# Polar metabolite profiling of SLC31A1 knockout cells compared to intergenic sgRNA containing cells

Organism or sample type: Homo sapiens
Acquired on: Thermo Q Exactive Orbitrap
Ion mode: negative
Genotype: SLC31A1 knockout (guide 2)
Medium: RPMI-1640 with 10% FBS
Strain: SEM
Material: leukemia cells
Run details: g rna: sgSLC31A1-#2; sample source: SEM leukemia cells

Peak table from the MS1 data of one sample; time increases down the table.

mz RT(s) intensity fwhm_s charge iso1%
451.073 558 1.3e5 9 - -
261.061 560 1.0e6 12 1 13
153.019 560 2.6e5 22 - -
198.954 560 2.1e5 86 - -
312.037 560 2.0e5 15 - -
242.067 560 1.4e5 32 - -
363.038 560 1.3e5 18 - -
121.041 560 1.2e5 14 - -
109.041 560 9.7e4 38 - -
349.078 561 9.5e5 17 - -
292.058 561 3.1e5 10 - -
199.036 561 9.3e4 8 - -
218.067 562 1.5e6 9 1 9
171.030 562 3.4e5 16 - -
189.040 562 3.3e5 29 - -
157.014 562 3.2e5 24 - -
343.067 562 2.7e5 17 - -
341.052 562 2.1e5 15 - -
129.039 562 1.9e5 20 - -
347.992 562 1.6e5 20 - -
397.025 562 1.3e5 17 - -
391.069 562 1.1e5 20 - -
95.980 563 7.2e5 453 - -
119.035 563 6.3e5 17 - -
96.977 563 5.4e5 137 - -
219.051 563 4.4e5 12 - -
319.067 563 2.9e5 21 - -
130.998 563 2.4e5 23 - -
345.083 563 2.3e5 14 - -
317.052 563 2.3e5 76 - -
329.052 563 1.7e5 20 - -
297.973 563 1.6e5 12 - -
309.083 563 1.5e5 23 - -
151.040 563 1.0e5 46 - -
76.970 564 1.4e6 9 - -
289.056 564 9.9e5 12 1 14
456.086 564 8.2e5 13 1 20
271.004 564 7.5e5 10 - -
215.020 564 6.7e5 20 - -
125.007 564 3.4e5 12 - -
207.051 564 3.4e5 12 - -
197.910 564 2.5e5 14 - -
400.034 564 1.6e5 13 - -
519.979 564 1.4e5 7 - -
478.068 564 1.4e5 18 - -
214.049 564 1.4e5 9 - -
375.950 564 1.3e5 12 - -
335.096 564 1.1e5 14 - -
345.047 564 1.0e5 61 - -
123.009 565 2.5e5 18 - -
249.022 565 2.1e5 6 - -
344.975 565 2.0e5 10 - -
389.073 565 1.6e5 44 - -
173.046 565 1.6e5 16 - -
79.957 565 1.4e5 9 - -
459.090 565 1.3e5 8 - -
293.031 565 1.0e5 45 - -
339.036 565 9.6e4 15 - -
101.024 567 1.5e6 18 1 6
145.014 567 1.3e6 49 - -
197.977 567 6.1e5 23 - -
151.994 567 5.0e5 51 - -
108.003 567 4.3e5 7 - -
266.998 567 1.7e5 9 - -
355.052 567 1.0e5 9 - -
414.967 567 9.8e4 9 - -
286.978 567 9.5e4 8 - -
314.965 568 2.5e5 35 - -
309.046 568 1.9e5 36 - -
211.025 568 1.7e5 23 - -
278.043 568 1.4e5 8 - -
277.037 568 1.3e5 30 - -
327.057 568 1.2e5 8 - -
129.056 568 1.2e5 55 - -
133.014 569 1.5e6 21 1 6
253.056 569 5.4e5 13 1 17
148.994 569 4.3e5 66 - -
113.036 569 2.7e5 10 - -
154.003 569 2.4e5 19 - -
497.095 569 1.4e5 9 - -
96.985 569 1.2e5 46 - -
322.057 570 3.0e5 17 - -
465.069 570 1.1e5 9 - -
222.043 570 1.0e5 10 - -
303.036 570 9.5e4 38 - -
76.970 571 1.2e6 145 - -
187.025 571 1.1e6 12 1 10
213.040 571 3.8e5 13 - -
505.013 571 3.7e5 14 1 23
114.020 571 3.6e5 13 - -
139.023 571 1.2e5 97 - -
682.132 571 1.1e5 15 - -
138.002 571 1.0e5 32 - -
261.073 572 1.5e6 10 1 11
161.046 572 1.3e6 10 1 9
186.004 572 4.9e5 10 - -
427.036 572 4.0e5 13 - -
236.988 572 3.5e5 21 - -
231.062 572 3.4e5 19 - -
226.036 572 3.3e5 13 - -
200.056 572 2.8e5 9 - -
144.067 572 2.1e5 9 - -
301.057 572 1.9e5 19 - -
208.935 572 1.3e5 20 - -
294.179 572 1.0e5 37 - -
169.014 573 3.5e5 17 - -
232.925 573 2.0e5 22 - -
295.067 573 1.8e5 21 - -
145.051 573 1.2e5 53 - -
395.173 573 1.0e5 34 - -
333.851 573 9.6e4 14 - -
172.958 575 9.4e5 25 - -
193.035 575 5.4e5 15 - -
170.046 575 1.5e5 10 - -
198.065 575 1.0e5 22 - -
197.979 576 6.9e5 23 - -
371.062 576 5.8e5 15 1 14
229.035 576 5.1e5 43 - -
394.938 576 2.6e5 93 - -
387.057 576 2.3e5 25 - -
197.959 576 1.2e5 16 - -
656.891 576 1.1e5 20 - -
210.932 576 1.0e5 20 - -
197.977 577 7.5e5 45 - -
379.088 577 6.3e5 28 - -
194.906 577 5.2e5 17 - -
153.990 577 3.2e5 37 - -
116.928 577 2.8e5 30 - -
258.921 577 2.2e5 25 - -
151.025 577 2.0e5 14 - -
307.031 577 2.0e5 15 - -
332.976 577 1.8e5 22 - -
243.062 577 1.6e5 9 - -
230.980 577 1.5e5 20 - -
398.967 577 1.1e5 8 - -
373.078 577 1.1e5 39 - -
291.072 577 1.0e5 46 - -
195.906 577 9.9e4 15 - -
242.031 577 9.4e4 9 - -
251.041 578 4.8e5 22 - -
154.947 578 4.3e5 31 - -
154.996 578 3.5e5 110 - -
185.009 578 1.8e5 29 - -
336.899 578 1.1e5 17 - -
173.957 578 1.1e5 17 - -
175.025 579 2.4e5 19 - -
154.047 579 1.7e5 43 - -
272.883 579 1.2e5 20 - -
366.987 579 1.1e5 23 - -
197.965 579 9.8e4 20 - -
283.264 579 9.7e4 39 - -
146.046 580 8.4e5 3 - -
375.057 580 1.7e5 16 - -
357.046 580 1.1e5 10 - -
239.020 580 9.3e4 32 - -
108.003 582 4.5e5 20 - -
197.911 582 3.3e5 9 - -
177.040 582 3.1e5 13 - -
563.986 582 3.0e5 16 1 24
185.987 582 2.8e5 25 - -
229.047 582 2.1e5 13 - -
219.968 582 2.1e5 12 - -
390.981 582 1.8e5 19 - -
170.997 582 1.4e5 25 - -
444.965 582 1.3e5 6 - -
442.962 582 1.2e5 22 - -
269.030 582 1.0e5 13 - -
229.976 583 1.3e6 27 - -
257.030 583 4.9e5 20 1 14
130.023 583 1.6e5 24 - -
197.972 583 1.6e5 15 - -
144.006 583 1.5e5 43 - -
535.026 583 1.4e5 19 - -
129.092 583 1.2e5 23 - -
219.051 584 1.2e6 12 1 9
233.030 584 2.8e5 24 - -
209.030 584 2.1e5 17 - -
198.040 584 1.8e5 19 - -
202.997 584 1.2e5 8 - -
178.036 584 9.9e4 29 - -
74.025 585 5.0e5 12 - -
136.994 585 4.0e5 57 - -
351.094 585 3.8e5 21 - -
344.976 585 3.4e5 9 - -
197.914 585 3.4e5 28 - -
154.003 585 2.6e5 25 - -
351.037 585 1.3e5 23 - -
334.048 585 1.2e5 21 - -
364.057 585 1.2e5 13 - -
383.063 585 1.0e5 27 - -
401.073 585 9.5e4 38 - -
449.074 585 9.4e4 5 - -
87.009 586 1.1e6 25 - -
337.058 586 9.8e5 8 1 12
335.043 586 6.4e5 7 - -
305.032 586 4.2e5 10 - -
323.042 586 2.6e5 10 - -
336.062 586 2.5e5 8 - -
405.067 586 1.7e5 12 - -
266.998 586 1.7e5 15 - -
